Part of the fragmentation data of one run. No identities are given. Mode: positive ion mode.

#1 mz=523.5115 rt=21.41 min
507.392 | 8 / 506.415 | 36 / 505.440 | 100 / 491.549 | 5 / 487.383 | 9 / 486.333 | 6 / 480.343 | 7 / 479.153 | 4 / 477.542 | 5 / 468.364 | 8 / 464.542 | 7 / 463.394 | 27 / 461.136 | 4 / 451.467 | 6 / 449.467 | 9 / 436.383 | 3 / 433.212 | 4 / 421.380 | 4 / 410.193 | 4 / 405.469 | 5 / 393.377 | 4 / 391.392 | 7 / 379.691 | 4 / 365.330 | 13 / 352.294 | 4 / 325.308 | 4 / 303.198 | 9 / 293.120 | 6 / 282.337 | 16 / 281.258 | 36 / 280.258 | 22 / 265.317 | 8 / 264.296 | 3 / 243.279 | 9 / 185.129 | 13 / 184.057 | 33

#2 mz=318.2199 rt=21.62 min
301.315 | 100 / 291.260 | 6 / 290.258 | 5 / 283.232 | 23 / 278.016 | 9 / 277.210 | 17 / 273.266 | 6 / 262.239 | 12 / 259.226 | 5 / 258.268 | 20 / 243.193 | 7 / 242.127 | 4 / 234.183 | 25 / 232.242 | 9 / 223.252 | 11 / 222.211 | 5 / 220.192 | 20 / 219.183 | 5 / 209.009 | 8 / 191.779 | 6 / 191.148 | 10 / 189.146 | 3 / 188.242 | 11 / 171.173 | 13 / 166.150 | 3 / 165.204 | 4 / 160.114 | 3 / 157.077 | 8 / 156.109 | 3 / 149.113 | 8 / 138.085 | 4 / 137.053 | 7 / 134.979 | 16 / 97.112 | 4 / 91.032 | 6 / 71.074 | 6

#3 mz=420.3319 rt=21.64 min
403.314 | 100 / 266.314 | 43 / 171.107 | 42

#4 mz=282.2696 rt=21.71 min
265.268 | 100 / 264.262 | 19 / 247.272 | 41 / 246.261 | 7 / 245.269 | 4

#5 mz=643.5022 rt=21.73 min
643.502 | 100 / 557.440 | 9 / 531.377 | 49 / 501.379 | 2 / 489.379 | 4 / 475.314 | 3 / 445.316 | 15 / 377.254 | 2

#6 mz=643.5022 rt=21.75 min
643.509 | 5 / 557.440 | 14 / 531.374 | 100 / 475.391 | 3 / 445.248 | 10 / 378.247 | 5

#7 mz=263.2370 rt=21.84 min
246.239 | 100 / 245.239 | 33 / 190.146 | 4 / 189.140 | 3 / 176.128 | 5 / 175.111 | 5 / 166.141 | 6 / 165.122 | 5 / 164.165 | 6 / 163.127 | 7 / 162.194 | 4 / 161.111 | 4 / 152.103 | 4 / 151.130 | 6 / 150.067 | 7 / 149.074 | 10 / 138.076 | 4 / 137.049 | 5 / 136.074 | 5 / 135.055 | 7 / 124.039 | 5 / 123.043 | 10 / 121.038 | 5 / 110.075 | 5 / 109.055 | 12 / 96.055 | 4 / 95.039 | 10 / 81.044 | 8

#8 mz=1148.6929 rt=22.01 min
1131.656 | 3 / 1114.413 | 3 / 1113.667 | 100 / 1059.667 | 3 / 1041.747 | 5 / 1001.620 | 8 / 913.431 | 19 / 873.555 | 20 / 801.478 | 12 / 713.480 | 22 / 673.434 | 17 / 601.397 | 9 / 513.391 | 26 / 473.308 | 12 / 401.270 | 11 / 313.236 | 7 / 273.141 | 3

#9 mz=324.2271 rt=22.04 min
309.315 | 4 / 308.078 | 8 / 307.223 | 50 / 306.266 | 100 / 296.366 | 14 / 289.305 | 10 / 268.156 | 51 / 266.304 | 14 / 265.144 | 12 / 264.251 | 9 / 247.276 | 4 / 245.987 | 4 / 241.197 | 7 / 240.260 | 34 / 226.196 | 42 / 212.177 | 31 / 207.138 | 4 / 199.219 | 6 / 198.184 | 39 / 193.235 | 5 / 184.147 | 31 / 170.068 | 13 / 169.112 | 4 / 164.155 | 4 / 163.101 | 4 / 156.108 | 14 / 155.119 | 5 / 151.114 | 5 / 142.135 | 6 / 137.996 | 4 / 125.040 | 10 / 124.111 | 4 / 111.115 | 8 / 97.107 | 8 / 95.056 | 4 / 83.115 | 6

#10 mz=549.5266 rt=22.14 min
532.506 | 7 / 531.424 | 19 / 489.336 | 4 / 486.268 | 5 / 462.455 | 5 / 444.302 | 7 / 282.225 | 60 / 281.216 | 100 / 280.218 | 53 / 270.246 | 17 / 269.235 | 38 / 268.282 | 18 / 265.309 | 4 / 264.284 | 14 / 246.278 | 5 / 245.230 | 4

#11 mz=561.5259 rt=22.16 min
544.557 | 15 / 543.669 | 21 / 526.597 | 9 / 461.457 | 6 / 443.366 | 4 / 281.277 | 100 / 280.254 | 53 / 265.257 | 7 / 264.262 | 18 / 263.275 | 6 / 246.234 | 4 / 245.293 | 3

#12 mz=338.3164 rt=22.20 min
321.305 | 100 / 320.283 | 50 / 296.334 | 24 / 293.276 | 6 / 292.314 | 3 / 285.321 | 12 / 279.199 | 5 / 278.183 | 5 / 275.321 | 10 / 269.120 | 4 / 268.184 | 4 / 265.290 | 4 / 254.187 | 9 / 240.211 | 5 / 226.194 | 8 / 181.131 | 3 / 180.161 | 3 / 149.079 | 4 / 122.028 | 3 / 98.046 | 4

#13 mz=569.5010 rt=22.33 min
561.070 | 35 / 553.516 | 32 / 552.560 | 92 / 551.450 | 100 / 539.329 | 7 / 533.727 | 16 / 527.404 | 23 / 524.616 | 11 / 512.258 | 8 / 511.461 | 20 / 509.473 | 48 / 505.571 | 18 / 497.593 | 12 / 495.391 | 14 / 484.191 | 14 / 483.411 | 56 / 482.781 | 16 / 479.447 | 7 / 469.449 | 15 / 465.273 | 99 / 451.421 | 8 / 430.853 | 60 / 411.440 | 15 / 405.312 | 7 / 383.351 | 13 / 342.224 | 11 / 338.295 | 10 / 320.979 | 14 / 319.362 | 8 / 301.241 | 10 / 289.856 | 9 / 286.278 | 20 / 285.060 | 10 / 267.163 | 7 / 195.096 | 11 / 184.166 | 10

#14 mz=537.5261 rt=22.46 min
520.363 | 4 / 519.556 | 7 / 270.253 | 55 / 269.270 | 100 / 268.269 | 57

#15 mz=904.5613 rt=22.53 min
637.307 | 27 / 581.244 | 100 / 525.181 | 26 / 393.087 | 8

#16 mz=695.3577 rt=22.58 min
687.037 | 100 / 678.597 | 29 / 677.634 | 84 / 676.607 | 8 / 660.577 | 24 / 649.772 | 13 / 639.399 | 28 / 637.604 | 43 / 636.513 | 11 / 635.553 | 15 / 631.577 | 13 / 621.514 | 14 / 619.285 | 12 / 610.378 | 59 / 609.270 | 15 / 607.784 | 15 / 580.638 | 11 / 577.638 | 9 / 572.846 | 9 / 569.410 | 13 / 563.612 | 14 / 561.571 | 10 / 537.574 | 11 / 535.604 | 8 / 531.261 | 26 / 503.373 | 9 / 490.719 | 10 / 475.469 | 11 / 451.477 | 8 / 427.362 | 14 / 416.210 | 22 / 405.486 | 8 / 400.442 | 12 / 369.349 | 16 / 335.347 | 25 / 285.118 | 16

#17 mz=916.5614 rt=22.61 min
637.307 | 32 / 581.244 | 100 / 525.181 | 23 / 393.087 | 7

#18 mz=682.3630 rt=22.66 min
637.307 | 51 / 581.244 | 100 / 525.182 | 16 / 393.087 | 4

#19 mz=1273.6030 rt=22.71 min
811.090 | 4 / 732.331 | 4 / 687.335 | 4 / 581.243 | 100 / 534.429 | 4 / 525.184 | 48 / 484.252 | 4 / 469.112 | 11 / 393.086 | 25 / 337.024 | 25 / 144.840 | 4 / 105.897 | 4

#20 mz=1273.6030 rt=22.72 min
637.349 | 100 / 581.307 | 43 / 525.241 | 14 / 469.192 | 3

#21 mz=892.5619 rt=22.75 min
637.307 | 29 / 581.244 | 100 / 525.181 | 23 / 393.087 | 7 / 256.264 | 14

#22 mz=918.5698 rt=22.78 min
639.312 | 30 / 638.310 | 31 / 637.306 | 9 / 583.250 | 79 / 582.246 | 100 / 581.244 | 39 / 527.187 | 14 / 526.185 | 22 / 525.180 | 12 / 394.091 | 5 / 393.086 | 7

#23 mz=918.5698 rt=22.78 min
639.312 | 100 / 638.371 | 95 / 637.417 | 33 / 582.387 | 4 / 281.205 | 5 / 280.179 | 5

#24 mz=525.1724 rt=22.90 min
470.123 | 19 / 469.120 | 100 / 413.056 | 9 / 393.088 | 5 / 337.025 | 14 / 295.111 | 3 / 283.111 | 3 / 239.048 | 24 / 227.048 | 3

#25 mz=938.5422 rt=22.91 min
893.471 | 4 / 659.288 | 100 / 525.166 | 10 / 403.491 | 5 / 372.125 | 4 / 301.294 | 4 / 232.068 | 5 / 190.771 | 4 / 184.074 | 12 / 131.975 | 5

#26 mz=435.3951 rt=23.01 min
418.409 | 69 / 417.417 | 6 / 171.055 | 100 / 154.016 | 47

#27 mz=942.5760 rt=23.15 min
637.307 | 30 / 581.244 | 100 / 525.181 | 22 / 393.087 | 7

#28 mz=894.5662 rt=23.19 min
659.289 | 11 / 639.312 | 63 / 638.310 | 55 / 637.305 | 14 / 583.250 | 83 / 582.247 | 100 / 581.244 | 36 / 527.186 | 9 / 526.184 | 13 / 525.184 | 6 / 493.114 | 12 / 257.268 | 12 / 256.264 | 14

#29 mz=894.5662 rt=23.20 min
640.018 | 3 / 639.326 | 100 / 638.389 | 86 / 637.380 | 25

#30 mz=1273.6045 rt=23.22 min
639.385 | 60 / 638.409 | 100 / 637.409 | 68 / 583.320 | 19 / 582.328 | 45 / 581.317 | 29 / 527.342 | 6 / 526.247 | 15 / 525.262 | 15 / 469.155 | 4

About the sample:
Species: Homo sapiens
Mass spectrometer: LTQ Orbitrap Velos
Preparation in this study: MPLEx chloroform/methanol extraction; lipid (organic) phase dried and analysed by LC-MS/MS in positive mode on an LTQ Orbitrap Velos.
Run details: material: Calu-3 2B4 cells; treatment: mock infection; method: lipidomics, positive mode; time: 18 hours
Study: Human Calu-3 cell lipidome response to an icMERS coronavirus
